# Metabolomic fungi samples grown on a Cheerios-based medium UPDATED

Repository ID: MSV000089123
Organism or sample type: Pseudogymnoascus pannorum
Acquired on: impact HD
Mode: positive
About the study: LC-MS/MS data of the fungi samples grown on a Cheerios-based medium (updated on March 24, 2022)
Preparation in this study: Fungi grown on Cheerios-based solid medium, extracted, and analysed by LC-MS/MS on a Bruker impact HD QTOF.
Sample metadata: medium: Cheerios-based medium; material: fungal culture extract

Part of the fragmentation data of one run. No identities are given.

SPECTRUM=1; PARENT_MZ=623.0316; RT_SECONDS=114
mass/charge	I
623.0347	1.00
540.0065	0.99
477.9920	0.32
558.0190	0.29
393.9677	0.19
475.9962	0.17
541.0039	0.16
455.9845	0.12
415.9734	0.10
413.9756	0.09
351.9640	0.09
331.9571	0.08
395.9681	0.07
411.9753	0.06
//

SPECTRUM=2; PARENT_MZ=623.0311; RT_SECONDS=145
mass/charge	I
623.0308	1.00
540.0080	0.69
558.0139	0.25
475.9918	0.18
393.9712	0.18
477.9909	0.16
415.9707	0.14
455.9834	0.14
541.0124	0.11
331.9536	0.08
351.9634	0.07
413.9873	0.05
411.9779	0.05
287.9494	0.05
//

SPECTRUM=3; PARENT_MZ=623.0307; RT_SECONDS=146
mass/charge	I
623.0320	1.00
540.0048	0.91
477.9899	0.33
558.0131	0.28
475.9908	0.26
393.9686	0.21
455.9885	0.18
415.9707	0.13
457.9813	0.10
351.9582	0.10
247.9287	0.08
331.9574	0.07
413.9829	0.07
395.9694	0.07
//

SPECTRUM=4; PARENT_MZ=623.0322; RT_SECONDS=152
mass/charge	I
623.0318	1.00
540.0034	0.85
477.9882	0.47
558.0184	0.31
455.9858	0.22
475.9944	0.21
413.9746	0.11
351.9594	0.10
415.9719	0.09
541.0087	0.09
393.9702	0.08
331.9570	0.07
290.9251	0.07
373.9670	0.06
//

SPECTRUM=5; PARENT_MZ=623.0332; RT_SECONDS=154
mass/charge	I
623.0327	1.00
540.0058	0.99
477.9903	0.44
558.0187	0.32
455.9890	0.26
393.9698	0.20
415.9667	0.19
413.9779	0.17
475.9941	0.14
457.9842	0.11
541.0092	0.11
331.9520	0.11
351.9586	0.09
478.9794	0.07
//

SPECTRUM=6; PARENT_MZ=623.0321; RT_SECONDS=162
mass/charge	I
623.0322	1.00
540.0054	0.98
477.9906	0.33
558.0212	0.31
393.9719	0.25
455.9885	0.16
331.9569	0.13
413.9818	0.13
475.9946	0.13
541.0167	0.11
351.9592	0.10
415.9729	0.09
311.9464	0.07
478.9858	0.06
//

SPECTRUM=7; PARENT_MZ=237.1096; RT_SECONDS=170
mass/charge	I
150.0910	1.00
133.0641	0.36
137.0588	0.31
121.0642	0.19
151.0397	0.18
179.0695	0.17
190.0639	0.16
235.0596	0.15
118.0679	0.13
151.0941	0.11
161.0598	0.09
91.0557	0.09
191.0702	0.07
123.0770	0.07
//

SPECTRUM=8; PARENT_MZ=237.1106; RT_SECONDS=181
mass/charge	I
191.0704	1.00
151.0392	0.17
192.0742	0.15
217.0864	0.10
235.0971	0.08
176.0475	0.05
135.0808	0.05
163.0754	0.03
107.0482	0.02
125.0595	0.02
218.0892	0.02
190.0625	0.02
152.0422	0.01
123.0796	0.01
//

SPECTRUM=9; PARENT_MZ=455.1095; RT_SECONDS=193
mass/charge	I
304.0815	1.00
250.0175	0.95
296.0226	0.65
151.0389	0.27
305.0858	0.20
251.0211	0.18
361.0018	0.15
209.0438	0.13
297.0283	0.13
317.9809	0.08
379.0940	0.08
255.0391	0.08
298.0216	0.07
340.0450	0.06
//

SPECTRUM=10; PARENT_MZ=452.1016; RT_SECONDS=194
mass/charge	I
250.0169	1.00
296.0227	0.64
304.0818	0.60
151.0391	0.22
361.0007	0.15
209.0444	0.12
251.0191	0.12
297.0255	0.11
305.0852	0.08
317.9849	0.06
298.0195	0.05
213.0204	0.05
252.0152	0.05
267.1198	0.04
//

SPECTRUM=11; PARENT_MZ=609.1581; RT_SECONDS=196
mass/charge	I
136.0617	1.00
415.0909	0.64
356.0772	0.16
416.0935	0.14
298.0711	0.11
286.0722	0.07
442.0767	0.07
137.0637	0.07
312.0869	0.06
357.0820	0.05
609.1589	0.05
338.0665	0.05
398.0889	0.04
340.0821	0.04
//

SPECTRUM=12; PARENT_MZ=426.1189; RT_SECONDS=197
mass/charge	I
276.0870	1.00
426.1194	0.48
277.0909	0.15
312.0514	0.04
278.0913	0.02
261.0622	0.02
244.0598	0.02
233.0706	0.02
313.0531	0.01
216.0664	0.01
//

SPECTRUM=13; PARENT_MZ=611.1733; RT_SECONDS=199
mass/charge	I
136.0618	1.00
195.0294	0.37
295.1142	0.35
295.1534	0.35
293.1382	0.20
415.0851	0.16
365.1274	0.10
137.0605	0.10
303.0345	0.09
323.1498	0.08
152.0667	0.08
293.1731	0.07
305.0160	0.07
307.1535	0.07
//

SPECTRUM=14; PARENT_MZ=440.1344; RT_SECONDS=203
mass/charge	I
290.1019	1.00
293.0776	0.75
440.1361	0.53
425.0970	0.37
275.0666	0.29
329.0413	0.25
291.1047	0.14
326.0667	0.06
411.0763	0.06
209.0784	0.06
311.0319	0.05
151.0386	0.05
294.0806	0.05
237.1114	0.05
//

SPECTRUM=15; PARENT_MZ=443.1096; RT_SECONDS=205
mass/charge	I
259.0605	1.00
443.1093	0.60
217.0466	0.17
293.0791	0.16
425.0929	0.11
209.0490	0.09
329.0421	0.08
275.0617	0.07
237.1105	0.06
260.0634	0.06
290.0969	0.05
191.0715	0.05
193.0840	0.05
441.1398	0.05
//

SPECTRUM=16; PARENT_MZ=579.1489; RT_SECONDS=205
mass/charge	I
259.0607	1.00
260.0655	0.24
195.0298	0.12
323.1441	0.11
457.0461	0.10
211.0954	0.10
309.1397	0.07
458.0578	0.07
335.1791	0.07
265.1036	0.06
237.1050	0.06
209.0797	0.06
293.1367	0.05
261.0653	0.05
//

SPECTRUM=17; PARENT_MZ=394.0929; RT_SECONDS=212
mass/charge	I
394.0930	1.00
334.0717	0.30
362.0684	0.10
209.0438	0.05
335.0742	0.05
363.0694	0.04
306.0757	0.02
193.0716	0.02
278.0788	0.02
336.0792	0.02
364.0700	0.02
366.1005	0.01
195.0778	0.01
325.0717	0.01
//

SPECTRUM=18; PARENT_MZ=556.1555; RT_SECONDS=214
mass/charge	I
541.1147	1.00
434.1355	0.43
494.1550	0.36
393.1089	0.22
407.0881	0.22
542.1161	0.21
361.0806	0.21
439.1138	0.17
435.1395	0.13
495.1577	0.11
375.0597	0.09
402.1108	0.08
451.1145	0.07
391.0960	0.07
//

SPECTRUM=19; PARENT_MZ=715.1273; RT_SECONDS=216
mass/charge	I
337.0325	1.00
309.0373	0.40
338.0359	0.17
310.0432	0.13
371.0742	0.13
369.0587	0.11
339.0384	0.03
370.0623	0.02
311.0463	0.02
355.0432	0.02
372.0772	0.02
306.0145	0.01
//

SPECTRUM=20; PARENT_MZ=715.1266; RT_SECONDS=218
mass/charge	I
337.0332	1.00
371.0742	0.76
309.0373	0.49
338.0349	0.19
369.1896	0.15
310.0437	0.13
367.1629	0.10
369.0586	0.10
209.0789	0.09
123.0415	0.08
311.0501	0.08
369.1570	0.08
197.0779	0.06
397.1806	0.06
//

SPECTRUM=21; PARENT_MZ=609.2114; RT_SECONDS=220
mass/charge	I
252.0327	1.00
479.1479	0.44
323.0687	0.42
151.0394	0.23
591.2018	0.23
447.1202	0.19
329.1157	0.18
136.0629	0.18
376.0894	0.12
273.0767	0.09
331.0299	0.09
237.1119	0.08
253.0317	0.08
147.0597	0.08
//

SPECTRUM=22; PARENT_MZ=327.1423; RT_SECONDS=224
mass/charge	I
272.0686	1.00
257.0457	0.48
299.0551	0.44
229.0502	0.31
284.0329	0.22
228.0411	0.18
243.0665	0.14
209.0442	0.12
201.0555	0.11
244.0735	0.11
271.0608	0.09
287.0926	0.08
255.0655	0.07
256.0737	0.06
//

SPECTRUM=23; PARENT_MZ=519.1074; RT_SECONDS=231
mass/charge	I
301.0173	1.00
445.0714	0.50
315.0335	0.33
270.0894	0.32
227.0712	0.26
342.0450	0.25
501.1573	0.23
255.0658	0.20
302.0204	0.16
256.0712	0.15
427.0615	0.13
298.0176	0.13
303.0155	0.09
446.0731	0.09
//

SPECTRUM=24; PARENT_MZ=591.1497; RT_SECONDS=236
mass/charge	I
409.0926	1.00
209.0450	0.52
363.0871	0.52
270.0527	0.44
271.0596	0.41
381.0972	0.37
410.0967	0.24
559.1255	0.19
531.1287	0.17
311.0927	0.16
391.0820	0.12
364.0900	0.11
219.0286	0.11
288.0639	0.11
//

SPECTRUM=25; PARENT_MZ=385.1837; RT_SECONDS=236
mass/charge	I
321.0748	1.00
279.0667	0.32
255.1210	0.31
311.0922	0.27
322.0803	0.24
307.0607	0.17
123.0434	0.17
121.0642	0.13
339.0870	0.11
183.0616	0.11
293.0765	0.09
179.1042	0.09
137.0585	0.09
251.0722	0.09
//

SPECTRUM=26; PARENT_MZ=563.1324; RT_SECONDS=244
mass/charge	I
382.0829	1.00
542.1428	0.17
287.0916	0.15
543.1429	0.13
385.0927	0.12
388.0502	0.10
295.1473	0.09
352.0724	0.09
437.0753	0.09
351.0897	0.08
353.0801	0.08
209.0771	0.08
387.0350	0.07
123.0433	0.07
//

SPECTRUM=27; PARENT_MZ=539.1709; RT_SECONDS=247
mass/charge	I
270.0889	1.00
271.0918	0.14
255.0633	0.11
209.0433	0.05
181.0842	0.02
272.0971	0.02
237.1132	0.02
209.0806	0.02
179.1028	0.01
299.0547	0.01
123.0415	0.01
293.1374	0.01
295.1532	0.01
256.0709	0.01
//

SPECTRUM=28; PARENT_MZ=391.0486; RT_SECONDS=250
mass/charge	I
315.0323	1.00
313.0163	0.21
285.0223	0.13
316.0370	0.13
287.0374	0.12
301.0161	0.11
359.0240	0.10
317.0187	0.08
273.0230	0.05
314.0204	0.04
341.0139	0.03
243.0665	0.03
360.0243	0.02
286.0269	0.02
//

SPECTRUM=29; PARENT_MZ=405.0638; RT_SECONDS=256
mass/charge	I
327.0323	1.00
329.0467	0.58
301.0172	0.32
328.0358	0.18
373.0369	0.15
317.0093	0.10
300.0114	0.10
330.0517	0.09
299.0354	0.08
302.0207	0.05
314.0253	0.04
331.0475	0.04
255.0635	0.04
296.0661	0.03
//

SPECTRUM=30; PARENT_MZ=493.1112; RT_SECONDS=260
mass/charge	I
325.0667	1.00
326.0709	0.25
294.0512	0.15
491.3171	0.12
193.0847	0.07
237.1034	0.07
287.0881	0.06
239.1525	0.06
97.0647	0.06
272.0681	0.06
295.1529	0.05
295.0542	0.05
322.0427	0.05
259.0588	0.04
//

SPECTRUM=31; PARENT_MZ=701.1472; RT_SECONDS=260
mass/charge	I
371.0738	1.00
372.0773	0.19
325.0684	0.11
123.0417	0.05
137.0566	0.05
373.0786	0.03
209.0457	0.03
197.0789	0.03
353.0582	0.03
297.1350	0.03
255.1203	0.02
237.1113	0.02
181.0840	0.02
385.1803	0.02
//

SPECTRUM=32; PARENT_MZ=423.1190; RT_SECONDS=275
mass/charge	I
153.0785	1.00
138.0556	0.27
147.0912	0.15
154.0826	0.10
110.0588	0.08
228.0295	0.06
152.0713	0.06
81.0690	0.06
95.0848	0.06
124.0767	0.05
139.0594	0.05
186.0164	0.04
251.1269	0.04
109.0533	0.04
//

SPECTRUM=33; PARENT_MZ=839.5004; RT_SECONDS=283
mass/charge	I
839.4998	1.00
423.1214	0.03
153.0777	0.02
811.5038	0.01
152.0698	0.01
518.2974	0.01
812.5067	0.01
//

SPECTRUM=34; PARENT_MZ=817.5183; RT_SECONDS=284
mass/charge	I
256.1658	1.00
817.5228	0.50
100.1119	0.50
562.3611	0.39
690.4199	0.33
435.2611	0.29
383.2659	0.24
563.3634	0.17
257.1674	0.13
227.1744	0.12
691.4169	0.10
407.2654	0.09
563.3196	0.08
336.1899	0.07
//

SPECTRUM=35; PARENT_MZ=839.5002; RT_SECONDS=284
mass/charge	I
839.5015	1.00
423.1202	0.54
153.0787	0.31
152.0707	0.20
270.0399	0.04
124.0775	0.04
181.0837	0.02
123.0398	0.02
137.0556	0.02
253.1026	0.02
154.0847	0.02
439.2010	0.02
99.0451	0.02
197.0767	0.02
//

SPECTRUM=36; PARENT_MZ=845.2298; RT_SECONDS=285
mass/charge	I
423.1201	1.00
153.0785	0.47
152.0705	0.28
424.1226	0.23
154.0820	0.06
270.0399	0.04
425.1274	0.04
124.0753	0.04
138.0549	0.02
//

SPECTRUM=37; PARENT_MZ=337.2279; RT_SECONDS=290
mass/charge	I
337.2294	1.00
187.0873	0.58
163.0850	0.35
279.1487	0.30
293.1620	0.28
175.0870	0.28
150.0787	0.24
153.0643	0.20
213.1061	0.20
280.1596	0.19
164.0885	0.18
189.1044	0.17
271.0585	0.16
123.0800	0.16
//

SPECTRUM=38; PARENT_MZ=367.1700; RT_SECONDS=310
mass/charge	I
183.0764	1.00
165.0662	0.59
97.0761	0.35
184.0793	0.09
187.1481	0.07
131.0866	0.07
164.0720	0.06
166.0688	0.06
145.1014	0.04
181.0946	0.03
159.1156	0.03
122.0611	0.03
139.0838	0.02
143.0849	0.02
//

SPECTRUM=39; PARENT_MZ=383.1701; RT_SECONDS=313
mass/charge	I
311.2010	1.00
312.2049	0.23
339.1228	0.15
253.1228	0.09
296.1770	0.08
355.1935	0.08
312.1719	0.08
267.1384	0.07
313.1802	0.07
354.1465	0.07
269.1537	0.06
323.1625	0.06
225.1279	0.05
282.1605	0.05
//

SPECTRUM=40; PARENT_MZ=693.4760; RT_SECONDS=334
mass/charge	I
693.4753	1.00
123.0401	0.11
181.0821	0.07
197.0793	0.07
237.1084	0.06
223.0968	0.06
329.1533	0.06
341.1572	0.06
209.0816	0.06
361.2727	0.06
211.0960	0.05
341.2635	0.05
367.1731	0.05
397.1802	0.05
//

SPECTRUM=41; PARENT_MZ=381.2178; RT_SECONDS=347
mass/charge	I
179.0453	1.00
197.0567	0.14
180.0494	0.11
111.0537	0.05
237.1100	0.03
123.0426	0.03
193.0825	0.02
137.0580	0.02
209.0822	0.02
379.2134	0.02
165.0682	0.02
271.0588	0.02
249.1111	0.02
251.0900	0.02
//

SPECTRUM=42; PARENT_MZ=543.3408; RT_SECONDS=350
mass/charge	I
407.2411	1.00
543.3409	0.57
408.2450	0.22
149.0740	0.05
123.0811	0.04
151.0723	0.03
334.2804	0.03
232.1324	0.03
197.0786	0.03
409.2443	0.03
123.0419	0.02
195.0998	0.02
137.0572	0.02
263.2409	0.02
//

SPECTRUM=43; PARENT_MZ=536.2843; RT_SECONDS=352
mass/charge	I
321.1817	1.00
395.2522	0.35
307.1530	0.24
339.1915	0.11
322.1866	0.08
123.0412	0.08
265.1203	0.08
293.1343	0.07
265.1876	0.07
469.3245	0.07
293.1872	0.06
396.2582	0.06
309.1648	0.05
209.0765	0.05
//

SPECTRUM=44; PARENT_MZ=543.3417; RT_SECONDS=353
mass/charge	I
407.2412	1.00
543.3401	0.28
408.2474	0.21
322.1855	0.05
321.1803	0.05
151.0726	0.03
409.2476	0.03
123.0432	0.03
209.0773	0.03
181.0836	0.03
279.1620	0.03
232.1306	0.02
195.0954	0.02
487.2821	0.02
//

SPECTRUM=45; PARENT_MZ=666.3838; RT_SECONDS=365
mass/charge	I
407.2402	1.00
408.2419	0.26
295.1516	0.24
309.1682	0.15
423.2354	0.12
266.1506	0.10
123.0412	0.09
151.0728	0.09
152.0802	0.07
280.1666	0.07
181.0875	0.05
567.3147	0.05
409.2459	0.05
311.1464	0.05
//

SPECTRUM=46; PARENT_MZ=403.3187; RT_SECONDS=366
mass/charge	I
403.3177	1.00
197.0776	0.16
123.0411	0.15
123.0809	0.12
137.0580	0.10
121.1020	0.08
171.1408	0.08
183.0665	0.08
97.0659	0.07
181.0849	0.07
111.0441	0.06
139.0747	0.06
165.0505	0.06
99.0420	0.06
//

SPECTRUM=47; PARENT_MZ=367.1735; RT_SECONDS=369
mass/charge	I
209.0774	1.00
237.1094	0.82
123.0404	0.76
181.0811	0.73
365.1965	0.72
137.0597	0.62
291.1281	0.55
95.0871	0.53
179.1039	0.52
121.0622	0.52
367.1762	0.50
137.0972	0.50
193.0831	0.45
311.1464	0.43
//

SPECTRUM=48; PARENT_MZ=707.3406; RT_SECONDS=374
mass/charge	I
371.0744	1.00
325.0679	0.26
707.3411	0.25
372.0765	0.19
353.0637	0.07
337.2725	0.05
123.0416	0.05
326.0688	0.05
294.0499	0.04
137.0568	0.04
387.2033	0.04
373.0792	0.03
311.1457	0.03
181.0831	0.03
//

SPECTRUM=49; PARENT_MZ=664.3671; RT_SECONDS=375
mass/charge	I
307.1509	1.00
407.2401	0.62
293.1345	0.57
309.1667	0.42
449.2653	0.38
375.1937	0.35
337.2749	0.35
151.0735	0.32
421.2201	0.29
123.0414	0.19
408.2455	0.18
287.0897	0.18
423.2341	0.16
266.1491	0.16
//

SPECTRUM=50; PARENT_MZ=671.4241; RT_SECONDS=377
mass/charge	I
671.4248	1.00
407.2405	0.61
360.2141	0.59
408.2434	0.14
361.2164	0.13
299.0549	0.09
287.0905	0.07
123.0403	0.05
615.3599	0.04
195.0995	0.04
181.0848	0.04
329.1575	0.03
183.0613	0.03
137.0569	0.03
//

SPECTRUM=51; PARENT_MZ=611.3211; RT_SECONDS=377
mass/charge	I
287.0914	1.00
299.0549	0.92
272.0681	0.48
331.0818	0.22
288.0947	0.17
300.0586	0.15
271.0599	0.14
273.0722	0.10
332.0855	0.05
256.0717	0.03
255.0655	0.03
301.0620	0.02
274.0774	0.02
289.0964	0.02
//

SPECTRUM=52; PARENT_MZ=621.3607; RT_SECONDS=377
mass/charge	I
621.3608	1.00
521.3086	0.06
519.2923	0.04
540.0070	0.03
565.3026	0.02
619.4402	0.01
522.3060	0.01
618.3576	0.01
566.3023	0.01
477.9869	0.01
181.0838	0.01
123.0805	0.01
520.2904	0.01
123.0407	0.01
//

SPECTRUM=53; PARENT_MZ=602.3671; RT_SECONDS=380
mass/charge	I
602.3669	1.00
546.3043	0.12
548.3177	0.04
547.3075	0.04
428.2411	0.02
528.2928	0.02
472.2307	0.02
490.2436	0.01
549.3250	0.01
502.3132	0.01
251.1091	0.01
353.1790	0.01
377.1947	0.01
123.0414	0.01
//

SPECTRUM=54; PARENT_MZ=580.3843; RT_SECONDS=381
mass/charge	I
230.1179	1.00
276.1228	0.50
123.0420	0.43
237.1114	0.35
232.1356	0.31
294.1365	0.23
179.0672	0.22
323.1484	0.22
209.0784	0.21
277.1403	0.20
295.1517	0.20
249.1111	0.19
197.0777	0.19
223.0941	0.17
//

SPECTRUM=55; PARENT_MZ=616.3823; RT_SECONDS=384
mass/charge	I
616.3823	1.00
560.3198	0.07
562.3351	0.05
561.3236	0.03
563.3351	0.02
504.2618	0.01
123.0413	0.01
486.2515	0.01
181.0822	0.01
336.1470	0.01
244.1302	0.01
535.3282	0.01
267.1223	0.01
246.1470	0.01
//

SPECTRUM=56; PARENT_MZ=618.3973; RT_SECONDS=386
mass/charge	I
618.3965	1.00
616.3819	0.88
562.3295	0.12
560.3201	0.10
295.0954	0.09
369.1655	0.08
329.1571	0.07
267.1037	0.06
181.0857	0.06
370.1691	0.06
540.0057	0.06
137.0570	0.05
105.0340	0.05
237.1099	0.04
//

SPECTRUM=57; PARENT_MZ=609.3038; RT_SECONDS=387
mass/charge	I
371.0743	1.00
325.0688	0.88
609.3045	0.26
372.0768	0.18
326.0728	0.14
353.0634	0.14
294.0511	0.12
607.3778	0.06
181.0836	0.04
354.0673	0.03
606.3687	0.03
209.0802	0.03
223.0933	0.03
373.0807	0.02
//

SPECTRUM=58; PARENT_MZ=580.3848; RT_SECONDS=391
mass/charge	I
580.3851	1.00
404.2436	0.32
302.1752	0.23
478.3172	0.23
362.2341	0.16
330.1718	0.14
348.1815	0.11
524.3214	0.09
376.2495	0.08
479.3186	0.07
405.2458	0.07
228.1014	0.07
202.1223	0.06
422.2559	0.05
//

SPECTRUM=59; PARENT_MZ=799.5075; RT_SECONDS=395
mass/charge	I
799.5074	1.00
663.4058	0.19
279.1569	0.16
488.2983	0.14
407.2423	0.13
664.4123	0.07
360.2148	0.05
408.2451	0.03
797.4915	0.03
123.0413	0.03
280.1583	0.03
489.3004	0.02
151.0717	0.02
665.4138	0.02
//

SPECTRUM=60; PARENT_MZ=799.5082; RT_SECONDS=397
mass/charge	I
799.5081	1.00
407.2408	0.47
488.2975	0.37
408.2446	0.12
663.4069	0.12
489.3015	0.11
664.4092	0.04
151.0718	0.04
219.1222	0.03
279.1551	0.03
490.3061	0.02
409.2439	0.02
360.2169	0.02
209.0787	0.01
//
